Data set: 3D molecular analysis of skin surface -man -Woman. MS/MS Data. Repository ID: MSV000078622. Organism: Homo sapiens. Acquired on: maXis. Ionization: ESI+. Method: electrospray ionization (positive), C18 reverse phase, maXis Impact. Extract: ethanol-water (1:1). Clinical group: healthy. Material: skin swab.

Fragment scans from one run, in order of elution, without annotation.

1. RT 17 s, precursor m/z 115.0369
115.036 999
81.341 628

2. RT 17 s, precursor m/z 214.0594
214.058 999
199.770 328
197.168 440
196.046 306
170.048 298
166.021 403
156.039 373
152.031 268
96.923 253
96.082 380

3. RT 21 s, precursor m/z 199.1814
199.181 999
155.032 126
142.027 131
141.136 143
135.037 121
134.120 140
133.025 133
114.090 138
110.014 119
106.053 119

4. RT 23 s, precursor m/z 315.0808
315.081 999
283.091 88
249.129 77
248.997 82
243.035 77
240.056 77
211.056 79
201.126 118
195.117 84
175.030 80

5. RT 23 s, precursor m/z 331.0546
331.056 999
298.181 262
269.128 331
257.120 262
239.095 282
167.084 272
157.141 317
148.080 247
131.002 252
120.082 267

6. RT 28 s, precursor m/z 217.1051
217.104 999
199.000 134
176.979 115
176.122 140
160.058 146
157.056 158
151.051 140
132.098 128
125.017 161
116.072 146

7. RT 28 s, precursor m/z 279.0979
277.108 999
272.166 342
262.128 377
239.049 335
219.078 335
137.819 384
121.075 398
120.083 419
116.018 356
100.987 321

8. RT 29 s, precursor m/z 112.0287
112.028 999
110.060 285
103.032 666

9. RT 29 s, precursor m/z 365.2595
365.263 999
349.132 137
302.011 126
299.006 157
261.990 157
257.158 140
232.154 228
208.011 128
160.135 328
98.096 157

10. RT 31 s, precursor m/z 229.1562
227.113 230
227.065 230
199.010 277
195.126 251
168.084 246
151.046 277
149.987 236
145.954 251
116.069 999
97.011 297

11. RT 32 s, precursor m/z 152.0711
152.070 999
150.111 182
135.099 235
131.029 259
120.019 323
112.086 311
110.058 441
108.083 335
104.038 276
97.076 276

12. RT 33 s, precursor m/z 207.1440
205.169 579
193.104 613
189.079 772
188.073 999
167.139 636
162.101 511
160.055 579
156.050 840
142.123 681
129.114 624

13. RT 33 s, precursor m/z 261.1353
259.128 556
243.171 452
243.132 999
220.084 480
212.052 575
197.125 905
169.020 500
132.100 471
125.971 471
117.073 424

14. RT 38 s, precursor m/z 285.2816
267.197 457
244.106 393
243.230 436
243.097 999
242.148 436
242.015 457
226.061 414
201.179 510
173.101 553
167.984 542

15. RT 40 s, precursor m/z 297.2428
295.246 999
283.167 490
247.107 260
239.236 490
239.092 260
207.133 260
164.985 357
162.139 266
156.037 363
95.069 254

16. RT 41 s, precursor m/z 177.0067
175.121 844
159.100 463
146.055 999
141.102 505
141.055 536
140.111 546
129.113 515
120.109 463
115.038 525
112.025 463

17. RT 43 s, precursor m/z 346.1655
346.161 680
344.185 693
331.319 708
311.091 569
302.136 610
302.017 846
283.071 582
235.029 999
231.107 693
111.970 610

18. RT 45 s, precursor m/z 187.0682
185.133 626
174.131 733
170.118 719
146.057 746
146.016 613
143.077 626
133.099 586
125.108 719
119.066 639
118.067 999

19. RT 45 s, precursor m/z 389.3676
387.264 767
386.137 946
373.397 999
371.381 963
367.430 785
310.021 571
286.066 839
255.231 607
206.109 678
160.128 678

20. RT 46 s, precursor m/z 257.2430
255.231 387
239.150 999
237.118 423
197.036 459
187.172 432
143.083 396
139.116 558
135.020 378
125.104 405
77.095 432

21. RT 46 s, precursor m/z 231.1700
231.167 833
229.169 464
229.158 421
229.124 745
211.102 430
187.968 421
183.113 999
172.952 430
139.114 430
118.087 403

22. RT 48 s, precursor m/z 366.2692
366.266 999
328.770 662
299.185 594
277.239 770
267.329 554
237.127 635
232.145 540
230.122 513
205.091 581
147.064 473

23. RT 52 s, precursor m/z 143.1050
143.105 745
141.135 327
125.095 272
112.994 381
112.033 999
110.010 218
104.040 454
97.107 463

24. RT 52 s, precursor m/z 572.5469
540.009 604
529.475 593
526.505 999
391.997 362
315.006 329
293.093 417
288.001 483
276.891 329
268.938 417
115.038 571

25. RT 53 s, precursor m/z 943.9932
943.994 999
817.704 345
728.461 310
677.022 256
474.856 80
450.979 504
392.454 53
380.429 106
325.265 300

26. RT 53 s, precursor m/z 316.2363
316.232 489
299.258 408
278.217 397
275.000 418
257.155 999
253.276 489
229.992 540
228.967 347
174.147 510
163.982 428

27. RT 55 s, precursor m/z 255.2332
253.118 467
239.151 999
237.185 478
215.207 673
206.950 608
195.045 630
166.091 554
161.026 478
157.123 576
112.025 489

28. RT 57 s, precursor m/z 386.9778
366.705 515
354.125 858
353.193 999
324.892 468
240.090 733
226.076 468
198.056 718
164.985 577
134.965 530
101.065 811

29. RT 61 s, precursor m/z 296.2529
294.248 999
293.243 240
277.115 172
257.245 197
235.240 166
211.053 172
183.099 166
161.139 424
160.133 541
100.075 172

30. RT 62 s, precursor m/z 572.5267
528.486 433
527.517 500
526.506 999
484.007 366
351.045 377
331.156 355
301.119 477
287.937 422
239.024 389
131.004 566

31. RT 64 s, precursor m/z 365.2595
365.265 999
312.979 160
244.993 164
232.153 310
188.074 191
180.058 389
160.142 211
146.064 170
131.004 208
84.084 167

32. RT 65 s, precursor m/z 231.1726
231.169 999
229.157 278
229.118 762
229.019 479
211.008 337
202.959 301
198.120 331
183.113 473
141.955 290
108.954 254

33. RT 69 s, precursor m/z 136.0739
136.070 999
134.120 486
121.033 369
113.961 342
112.867 396
105.029 567
95.083 90
92.996 333

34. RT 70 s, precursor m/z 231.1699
231.166 999
229.118 348
204.080 225
191.974 265
184.119 201
183.110 446
156.127 225
151.043 241
146.048 205
116.076 332

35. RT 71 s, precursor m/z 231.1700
231.168 593
229.217 443
229.117 368
229.015 376
214.021 376
213.154 496
185.168 383
118.085 999
117.075 390
116.071 421

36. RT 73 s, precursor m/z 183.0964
183.097 999
181.076 504
165.003 442
141.958 822
139.960 336
129.120 398
124.049 336
122.040 362
100.931 469
97.970 513

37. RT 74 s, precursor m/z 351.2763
308.258 636
261.069 832
219.184 591
218.175 999
214.956 787
175.115 606
160.925 696
160.136 772
143.126 591
142.116 681

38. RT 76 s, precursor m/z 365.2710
363.257 852
313.229 786
313.183 704
305.160 819
275.073 754
273.099 704
273.004 803
174.026 786
160.131 704
148.996 999

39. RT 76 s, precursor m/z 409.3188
409.320 999
406.687 504
381.097 534
323.240 396
250.963 396
221.062 435
218.172 890
200.170 455
195.090 495
160.141 495

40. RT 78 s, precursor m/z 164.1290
164.130 614
148.817 284
146.953 440
133.034 385
132.052 394
128.982 385
120.080 999
110.974 798

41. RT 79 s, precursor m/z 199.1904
184.156 462
182.977 492
182.966 731
178.056 328
172.967 507
158.957 641
143.107 612
139.963 895
120.087 850
112.061 999

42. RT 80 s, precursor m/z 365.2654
365.265 999
315.137 136
297.048 138
291.338 107
233.154 165
232.155 247
207.073 136
189.047 112
160.134 242
102.092 119

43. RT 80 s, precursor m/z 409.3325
409.334 820
409.328 999
391.115 283
365.997 434
339.820 358
319.007 273
294.929 509
229.015 415
218.174 669
160.128 471

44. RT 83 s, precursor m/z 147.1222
147.122 296
143.028 226
142.132 314
138.119 389
129.113 999
128.946 314
120.107 354
112.992 244
111.102 273
91.062 221

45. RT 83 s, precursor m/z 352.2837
352.286 999
350.185 573
294.130 548
291.188 597
278.105 634
218.171 573
187.077 524
131.935 634
120.904 670
102.096 609

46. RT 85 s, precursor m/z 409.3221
409.327 999
367.239 350
353.196 529
339.215 350
317.140 367
304.979 376
239.080 324
200.164 376
131.008 487
106.047 359

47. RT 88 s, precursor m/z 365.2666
365.264 999
294.123 94
246.960 116
234.160 112
232.155 385
169.087 100
165.054 94
161.135 94
160.130 179
149.021 104

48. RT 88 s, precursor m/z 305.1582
305.160 999
273.102 220
247.016 231
244.990 243
173.088 254
161.059 299
151.010 226
137.061 265
136.077 277
113.062 237

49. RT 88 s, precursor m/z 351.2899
351.289 999
349.347 400
313.194 400
297.144 434
288.806 469
260.048 426
219.176 374
196.901 408
133.064 365
118.061 391

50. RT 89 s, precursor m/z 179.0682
164.985 874
163.081 999
161.061 999
159.120 839
146.936 856
136.956 696
133.062 678
132.001 856
121.029 714
95.971 874

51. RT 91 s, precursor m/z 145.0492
143.104 268
138.119 292
129.114 987
129.061 195
126.961 274
125.102 219
120.110 999
114.091 299
111.110 280
99.088 323

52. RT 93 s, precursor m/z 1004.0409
944.998 628
943.999 999
716.831 390
704.322 390
681.333 333
651.837 409
508.867 390
463.961 342
313.130 457
250.777 323

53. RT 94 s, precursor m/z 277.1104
275.238 683
275.109 701
239.034 981
235.964 736
229.021 736
184.951 894
147.110 666
129.025 999
112.029 788
77.922 964

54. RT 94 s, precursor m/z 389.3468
387.241 999
373.255 483
345.179 344
283.959 462
269.053 354
265.176 473
231.173 398
229.108 279
160.136 483
131.065 398

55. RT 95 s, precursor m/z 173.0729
171.106 635
154.169 381
154.035 809
153.981 619
132.972 555
130.124 698
108.077 745
107.084 571
105.850 777
88.017 999

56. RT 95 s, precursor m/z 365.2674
365.265 999
305.023 95
254.964 97
250.053 71
248.052 70
232.153 219
161.140 90
160.133 384
123.075 70
112.094 67

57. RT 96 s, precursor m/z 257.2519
255.230 432
240.158 394
239.150 749
199.132 480
195.064 413
178.021 365
177.114 375
176.990 624
133.087 999
123.115 471

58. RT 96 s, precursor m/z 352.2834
307.036 944
291.891 832
257.943 814
255.056 777
221.998 759
219.166 832
179.071 759
166.977 777
120.904 999
113.008 814

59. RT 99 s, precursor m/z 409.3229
409.321 999
353.301 350
330.689 337
318.122 357
316.885 311
297.024 272
276.219 298
267.019 396
147.040 363
118.087 350

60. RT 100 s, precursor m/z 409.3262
409.325 999
349.187 403
347.108 330
321.139 354
299.078 395
219.178 362
218.169 379
199.973 346
102.949 491
83.112 346

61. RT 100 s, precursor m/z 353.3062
351.223 978
289.100 912
251.009 869
228.810 782
225.087 738
218.172 999
179.063 978
161.140 955
161.066 825
102.090 955

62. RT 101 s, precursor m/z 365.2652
365.267 999
356.078 128
233.158 114
232.155 290
218.790 128
182.981 101
160.134 293
159.040 132
127.145 114
98.094 99

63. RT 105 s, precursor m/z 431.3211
394.163 740
373.119 777
373.051 610
343.038 851
337.045 722
299.681 777
251.727 758
228.127 888
216.052 574
159.095 999

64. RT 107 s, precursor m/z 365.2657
365.262 999
305.113 135
233.153 135
232.156 256
218.031 106
160.131 448
159.027 140
131.070 109
128.984 127
125.053 104

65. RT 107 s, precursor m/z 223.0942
223.091 999
221.089 274
183.113 153
170.973 298
160.963 362
143.960 387
141.995 169
137.019 338
130.990 346
113.110 362

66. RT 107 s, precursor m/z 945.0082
944.999 999
887.864 349
882.505 368
859.395 311
793.013 339
785.070 349
783.855 368
629.776 339
558.986 330
382.119 556

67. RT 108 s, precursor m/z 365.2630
365.263 999
304.097 88
255.845 101
233.160 133
232.150 450
160.133 78
131.068 76
117.085 86
102.089 76
100.077 79

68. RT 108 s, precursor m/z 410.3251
410.326 999
359.104 513
354.124 500
348.035 500
297.062 605
287.896 539
276.211 552
265.065 565
218.178 697
168.079 486

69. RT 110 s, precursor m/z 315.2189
313.171 960
312.848 999
290.862 826
254.030 979
227.001 960
221.032 999
213.040 845
199.180 960
176.093 807
125.059 865

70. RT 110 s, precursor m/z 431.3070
409.243 960
404.362 768
373.123 577
354.135 749
339.119 999
337.220 960
237.120 749
200.144 788
179.053 903
169.097 999

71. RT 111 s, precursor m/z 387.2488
387.246 999
380.816 410
371.238 450
351.124 450
349.164 430
338.310 410
309.835 480
307.060 430
275.217 430
142.125 450

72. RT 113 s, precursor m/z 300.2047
300.205 502
283.174 999
280.029 295
257.246 464
256.157 268
225.143 229
221.136 268
211.039 268
133.087 229
122.970 295

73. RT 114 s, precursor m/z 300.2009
283.173 999
258.248 297
257.247 333
178.968 319
177.109 355
169.012 391
147.004 304
139.037 427
137.079 420
133.084 326

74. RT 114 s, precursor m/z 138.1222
136.072 608
122.102 630
122.039 152
121.037 999
114.946 380
111.102 554
104.009 543

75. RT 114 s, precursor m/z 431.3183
426.668 322
311.137 745
293.032 542
289.025 999
223.091 389
197.988 542
197.049 660
190.022 728
151.940 762
130.999 643

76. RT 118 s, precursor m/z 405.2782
385.241 457
343.100 457
315.088 476
303.081 447
271.162 514
268.015 457
223.100 656
219.090 476
201.126 466
116.110 999

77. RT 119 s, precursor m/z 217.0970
217.100 846
215.263 210
215.071 182
160.143 260
145.081 380
144.082 999
143.072 339
127.075 223
122.106 186
99.043 322

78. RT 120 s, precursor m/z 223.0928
223.094 999
214.149 271
192.063 220
168.028 266
164.992 210
160.900 369
131.049 220
128.955 230
121.081 307
92.908 256

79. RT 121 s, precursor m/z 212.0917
212.088 532
195.123 999
191.014 430
183.040 335
175.102 438
152.987 365
140.053 372
130.097 328
112.031 445
111.081 474

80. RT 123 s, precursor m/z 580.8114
580.807 726
579.282 686
577.783 535
467.190 585
466.803 535
429.085 616
243.059 787
214.065 575
142.935 555
139.039 999

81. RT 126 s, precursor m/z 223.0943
223.095 999
219.055 409
207.142 305
207.068 246
207.033 441
191.039 227
180.983 221
174.997 285
114.993 344
114.961 260

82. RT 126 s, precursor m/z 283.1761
283.172 797
239.070 685
223.096 786
180.045 752
177.115 572
171.013 572
135.000 662
133.087 999
127.041 572
100.987 584

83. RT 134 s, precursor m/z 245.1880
219.023 650
185.992 602
175.141 566
171.125 819
160.035 578
149.094 590
132.100 999
124.973 674
123.078 578
106.909 662

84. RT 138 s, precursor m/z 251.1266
251.127 999
232.073 137
231.979 137
217.027 156
208.062 137
205.079 144
193.093 153
179.021 172
157.003 165
98.979 159

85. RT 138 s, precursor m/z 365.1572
365.154 999
363.162 509
317.083 390
305.100 396
263.018 308
169.071 320
157.135 333
153.029 295
151.076 333
147.071 320

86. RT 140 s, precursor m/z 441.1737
441.173 999
439.181 271
434.253 204
432.687 183
352.198 169
351.068 158
274.073 165
263.099 172
120.085 165
110.069 211

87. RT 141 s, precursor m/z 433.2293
433.229 357
422.948 331
415.213 474
302.139 989
284.122 999
257.131 362
232.170 387
203.081 362
203.062 372
185.057 341

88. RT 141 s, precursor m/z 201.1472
201.147 999
184.105 981
181.085 814
160.966 758
158.970 888
155.082 944
155.065 832
131.029 777
99.888 906
85.922 777

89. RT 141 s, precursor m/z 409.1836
409.188 999
407.288 310
374.132 339
369.225 299
368.216 792
351.109 287
286.945 350
279.148 385
231.113 304
219.999 276

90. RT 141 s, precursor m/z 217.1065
217.105 999
215.164 283
215.120 291
199.110 378
191.066 299
179.106 212
173.012 456
170.082 370
139.072 252
83.894 362

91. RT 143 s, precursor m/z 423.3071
423.305 999
421.775 292
378.231 237
285.087 242
218.184 237
201.081 267
166.096 228
133.099 242
131.068 252
120.083 316

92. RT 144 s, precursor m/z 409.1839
409.185 999
407.214 175
406.969 175
390.163 168
383.712 172
365.160 175
341.102 189
235.099 168
215.997 199
176.038 175

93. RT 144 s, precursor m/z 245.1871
245.183 999
243.128 539
208.893 383
207.145 383
189.135 418
184.070 460
159.062 404
153.092 404
132.101 623
120.085 460

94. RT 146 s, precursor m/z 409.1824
409.182 999
407.194 130
355.077 112
354.717 102
346.116 93
313.293 100
246.141 93
241.100 116
131.004 95
110.085 89

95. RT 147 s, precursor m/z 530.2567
530.249 999
528.464 293
527.810 324
527.177 268
521.770 309
465.190 283
433.942 247
184.178 319
156.077 273
136.074 376

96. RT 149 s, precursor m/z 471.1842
471.183 999
469.227 268
467.310 199
438.256 184
362.817 203
357.104 210
283.118 188
270.913 203
256.131 256
169.100 191

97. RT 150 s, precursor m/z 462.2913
462.298 424
445.261 999
434.195 371
425.001 394
371.922 431
257.924 363
180.018 371
152.073 469
145.085 538
95.063 386

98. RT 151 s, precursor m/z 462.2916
459.296 261
446.279 500
445.264 999
415.153 310
370.131 277
275.089 261
265.143 391
193.090 266
156.089 261
145.087 277

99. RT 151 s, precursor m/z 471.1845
468.253 999
455.244 652
386.168 438
385.179 459
323.079 530
304.152 510
246.075 500
243.087 449
174.870 449
172.959 479

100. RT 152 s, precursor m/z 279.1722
277.080 772
260.083 999
244.044 980
190.080 961
179.069 942
171.130 942
166.084 735
149.021 735
146.103 772
143.111 791
